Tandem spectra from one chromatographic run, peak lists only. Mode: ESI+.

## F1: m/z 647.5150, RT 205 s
M/Z;Height
57.074;21
121.064;22
123.073;12
133.084;42
134.091;13
165.091;28
166.093;10
178.119;16
179.113;10
233.190;32
277.218;35
278.222;13
279.211;14
295.155;11
321.248;32
322.250;25
323.248;35
360.207;18
403.746;16
404.238;22
405.240;29
406.246;39
516.354;25
517.368;145
518.368;123
630.493;193
645.352;20
647.518;1000

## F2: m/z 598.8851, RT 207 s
M/Z;Height
57.074;501
87.042;143
87.055;95
89.062;192
117.067;221
121.064;533
122.067;254
131.072;117
133.084;1000
134.089;236
148.083;248
163.111;98
233.188;617
234.183;390
234.199;301
271.147;168
277.219;509
279.141;511
279.225;170
311.178;270
495.247;851
509.225;345
533.829;236
596.505;125

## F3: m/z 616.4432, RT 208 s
M/Z;Height
100.114;171
121.065;408
147.074;277
165.089;330
166.092;221
233.187;349
277.218;285
278.220;1000
316.187;406
375.194;774
467.287;247
468.294;618
468.319;371
469.302;680
486.314;378
487.321;756
498.158;382
581.425;550

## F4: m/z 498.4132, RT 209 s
M/Z;Height
121.064;178
133.087;105
165.088;113
165.100;39
209.118;88
271.153;869
327.217;73
369.268;1000
372.971;78
383.265;223
383.291;188
481.386;620

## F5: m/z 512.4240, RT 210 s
M/Z;Height
85.107;24
89.066;25
165.092;136
271.150;461
277.219;88
327.208;317
383.283;259
439.341;167
495.382;59
495.406;571
495.426;29
512.418;1000

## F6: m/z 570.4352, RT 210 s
M/Z;Height
103.037;29
121.065;15
147.065;11
165.090;13
209.116;28
223.104;8
227.127;15
233.184;14
233.199;7
253.143;10
271.149;19
271.165;7
311.147;72
329.159;131
423.274;199
432.209;7
441.289;57
535.391;43
535.425;8
568.610;6
570.433;1000

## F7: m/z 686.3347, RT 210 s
M/Z;Height
59.062;1000
545.413;224

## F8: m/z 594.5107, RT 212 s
M/Z;Height
57.075;155
89.061;387
100.114;616
121.063;790
133.091;710
147.080;373
219.186;152
594.506;1000

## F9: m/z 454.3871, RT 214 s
M/Z;Height
121.065;120
133.085;36
165.086;281
165.102;80
227.126;764
325.240;508
413.270;382
454.393;1000

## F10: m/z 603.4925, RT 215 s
M/Z;Height
89.060;10
121.063;10
122.068;8
133.085;17
134.087;8
135.090;12
147.082;10
165.090;15
166.091;11
177.112;11
209.121;12
210.120;13
212.126;7
234.193;7
277.214;15
279.223;13
317.186;8
359.207;22
360.208;56
361.214;97
362.215;55
392.342;10
472.333;36
473.335;138
474.337;193
586.467;130
601.558;12
603.492;1000

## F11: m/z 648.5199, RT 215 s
M/Z;Height
89.059;37
121.068;37
133.086;41
135.086;28
147.077;10
165.089;25
177.101;16
178.113;16
191.102;16
209.115;23
233.189;36
277.225;13
278.212;7
279.234;20
372.234;15
405.227;80
406.241;24
517.365;36
518.369;126
519.367;186
603.418;29
630.491;10
631.493;186
631.530;30
648.520;1000

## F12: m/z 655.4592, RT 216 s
M/Z;Height
147.077;47
177.119;205
277.201;64
277.217;96
526.175;88
576.389;370
582.250;465
638.284;97
638.306;789
638.339;292
649.459;98
655.452;1000

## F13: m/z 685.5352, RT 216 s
M/Z;Height
100.110;39
101.106;20
102.128;57
430.095;28
625.174;17
683.205;66
685.545;1000

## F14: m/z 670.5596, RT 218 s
M/Z;Height
88.113;152
329.099;8
541.161;28
597.219;57
653.280;207
653.344;9
661.880;9
670.558;1000

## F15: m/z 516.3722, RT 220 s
M/Z;Height
57.073;1000
73.031;76
89.058;253
121.063;443
133.083;206
133.101;206
147.078;814
149.101;601
277.212;447
414.276;364
459.290;384
468.297;581
507.844;403

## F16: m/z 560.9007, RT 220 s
M/Z;Height
57.071;27
87.045;60
89.061;60
121.066;45
131.065;54
133.081;38
135.087;31
161.094;26
175.093;54
177.093;36
191.105;37
221.141;60
233.193;52
241.141;42
277.212;146
317.180;132
318.184;96
319.197;183
321.242;36
329.197;24
430.300;56
430.319;96
431.310;41
447.258;57
449.291;43
515.352;107
543.448;79
560.898;1000

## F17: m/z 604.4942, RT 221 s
M/Z;Height
131.067;20
133.088;139
147.090;81
149.094;44
165.087;46
166.094;23
177.103;24
191.103;25
233.196;68
277.207;30
361.206;102
362.218;85
363.195;68
471.338;19
473.331;39
474.324;68
474.344;146
475.346;290
587.458;192
604.491;1000

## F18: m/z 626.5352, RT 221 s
M/Z;Height
88.113;233
626.532;1000

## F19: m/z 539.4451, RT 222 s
M/Z;Height
57.070;46
89.060;49
121.065;121
133.087;47
135.078;35
149.093;37
165.091;181
177.120;91
209.117;98
227.123;46
271.156;62
277.219;50
283.173;51
315.180;664
427.308;1000

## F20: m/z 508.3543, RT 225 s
M/Z;Height
57.072;48
87.041;9
113.131;11
121.064;59
131.069;12
133.083;9
147.076;20
149.097;10
165.090;33
175.097;7
191.088;11
191.105;16
209.116;15
221.112;9
233.188;80
247.205;7
259.204;19
261.228;7
275.205;13
277.213;84
297.172;8
355.173;13
365.270;7
387.716;11
399.197;9
443.782;8
467.300;20
508.355;1000

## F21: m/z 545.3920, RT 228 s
M/Z;Height
57.074;53
121.063;66
147.080;19
221.139;23
277.211;13
381.301;61
416.275;16
545.392;1000

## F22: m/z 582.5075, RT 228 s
M/Z;Height
88.079;16
88.113;311
582.508;1000

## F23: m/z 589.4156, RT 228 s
M/Z;Height
87.044;12
121.066;21
147.081;24
163.111;17
165.090;17
189.081;27
253.146;31
259.202;63
275.205;11
277.215;70
303.227;51
516.366;15
572.413;16
589.412;1000

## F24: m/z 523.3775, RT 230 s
M/Z;Height
57.076;12
121.059;12
121.071;29
131.073;18
147.078;10
165.088;27
227.131;32
277.211;26
523.379;1000

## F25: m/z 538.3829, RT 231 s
M/Z;Height
57.074;134
88.116;1000
89.056;84
133.089;614
219.120;263
281.060;297

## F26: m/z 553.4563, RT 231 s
M/Z;Height
59.063;117
553.458;1000

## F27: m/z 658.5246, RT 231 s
M/Z;Height
133.087;8
147.082;18
177.125;8
277.217;25
291.238;24
315.192;18
335.256;22
401.951;16
403.233;61
403.359;16
515.354;49
515.384;14
529.368;230
641.493;104
641.524;15
658.518;1000

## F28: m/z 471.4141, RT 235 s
M/Z;Height
135.095;56
165.093;31
228.135;331
229.135;334
230.135;74
341.262;168
471.411;1000

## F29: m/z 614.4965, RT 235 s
M/Z;Height
89.059;11
100.113;9
121.068;19
133.086;25
161.096;9
165.089;36
177.090;11
177.109;10
209.118;22
221.136;14
291.228;39
359.209;110
471.328;147
485.344;101
485.364;59
597.472;252
614.495;1000

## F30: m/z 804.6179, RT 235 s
M/Z;Height
89.056;7
133.085;12
175.102;6
177.113;16
184.069;8
275.237;10
277.217;7
291.231;6
335.255;6
385.266;5
413.272;7
417.374;18
461.381;6
535.307;8
645.467;9
645.489;35
647.434;7
661.433;10
661.454;8
663.482;23
769.523;25
786.505;55
786.544;12
787.593;104
787.623;9
802.064;5
804.614;1000

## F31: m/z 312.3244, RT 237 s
M/Z;Height
77.043;8
121.064;42
183.101;149
239.149;13
267.138;7
295.222;22
312.327;1000

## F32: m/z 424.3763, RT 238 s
M/Z;Height
57.072;33
89.061;40
121.063;121
165.090;82
183.101;1000
295.225;154
424.378;951

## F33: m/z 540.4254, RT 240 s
M/Z;Height
73.026;26
121.064;24
133.083;15
165.088;55
271.154;354
277.222;22
299.147;103
383.279;130
411.274;87
540.429;1000

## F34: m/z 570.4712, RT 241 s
M/Z;Height
121.063;36
133.069;27
133.083;11
165.095;21
177.091;166
177.120;25
291.235;56
315.179;146
371.198;18
427.307;309
429.331;10
441.318;273
553.339;11
553.438;276
570.467;1000

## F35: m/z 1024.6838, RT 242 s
M/Z;Height
88.114;17
132.137;57
361.241;26
537.336;21
1024.690;1000

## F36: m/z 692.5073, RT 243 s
M/Z;Height
57.071;9
133.081;25
177.108;19
233.196;9
277.211;20
301.154;10
321.246;7
325.225;14
363.190;8
369.239;23
437.344;31
481.365;13
563.356;111
621.450;20
675.479;221
675.507;34
692.505;1000

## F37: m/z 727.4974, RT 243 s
M/Z;Height
89.060;21
727.498;1000

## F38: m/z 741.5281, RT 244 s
M/Z;Height
57.074;258
133.085;492
177.111;302
335.115;104
429.335;471
519.326;389
676.961;444
676.977;148
733.001;615
733.015;461
733.026;1000

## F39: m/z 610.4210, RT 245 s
M/Z;Height
88.115;82
156.083;55
165.090;75
211.174;21
223.049;66
355.062;28
355.075;166
481.159;96
593.264;209
593.278;285
601.920;144
610.416;1000

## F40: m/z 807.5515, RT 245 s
M/Z;Height
167.105;177
184.073;1000
233.185;313
277.220;171

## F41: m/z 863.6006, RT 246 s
M/Z;Height
59.063;20
133.080;15
243.180;21
846.597;43
863.602;1000

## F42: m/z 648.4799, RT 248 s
M/Z;Height
89.059;15
133.086;16
177.114;25
213.093;16
257.121;17
321.243;20
325.214;47
369.247;31
407.206;43
431.281;34
437.335;14
519.332;150
631.450;457
648.478;1000

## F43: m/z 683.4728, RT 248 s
M/Z;Height
57.070;39
71.084;8
119.089;5
165.095;25
177.108;7
219.118;15
233.191;56
275.250;33
503.305;11
623.333;92
666.340;51
681.282;38
683.469;1000

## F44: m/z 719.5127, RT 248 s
M/Z;Height
89.061;15
121.069;6
131.069;24
133.084;24
133.094;18
135.081;24
175.102;7
177.109;66
233.189;8
241.116;24
265.161;17
631.289;39
654.938;113
654.955;27
701.542;14
711.007;138
711.496;28
719.507;1000

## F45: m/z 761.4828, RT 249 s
M/Z;Height
179.105;31
219.174;682
618.427;33
688.389;30
726.492;26
744.456;68
744.565;39
761.481;1000

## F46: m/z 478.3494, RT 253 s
M/Z;Height
88.078;331
88.113;1000
478.350;99

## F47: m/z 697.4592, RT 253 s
M/Z;Height
89.061;125
133.090;535
197.051;186
632.922;1000
637.301;502
688.980;348

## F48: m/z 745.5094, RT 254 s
M/Z;Height
163.110;44
203.144;48
219.173;1000
728.457;122

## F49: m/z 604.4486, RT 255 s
M/Z;Height
133.086;43
165.088;16
177.111;16
184.072;25
213.087;86
277.221;62
363.179;70
437.326;39
437.345;26
475.285;78
475.308;245
544.229;29
587.326;135
587.432;521
604.447;1000

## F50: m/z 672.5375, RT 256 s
M/Z;Height
89.061;14
121.070;15
133.085;17
149.093;11
163.107;13
165.090;18
177.111;11
177.123;7
209.112;10
221.147;8
253.135;7
277.212;9
289.259;9
291.230;28
335.263;7
403.235;25
417.374;49
423.305;8
441.313;11
441.335;9
529.375;168
529.404;9
655.348;14
655.507;154
672.533;1000

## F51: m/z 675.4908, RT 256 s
M/Z;Height
57.071;8
87.043;14
89.061;24
133.081;6
133.090;29
177.079;27
177.100;27
177.109;34
221.137;38
277.212;17
555.236;24
602.380;19
602.401;37
610.904;38
658.448;65
658.548;39
666.975;177
666.992;83
675.483;1000

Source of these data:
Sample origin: Rattus norvegicus
Material: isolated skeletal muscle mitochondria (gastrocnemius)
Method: positive mode
Strain: high capacity runner (HCR)
Treatment: rest (no exercise)
Title: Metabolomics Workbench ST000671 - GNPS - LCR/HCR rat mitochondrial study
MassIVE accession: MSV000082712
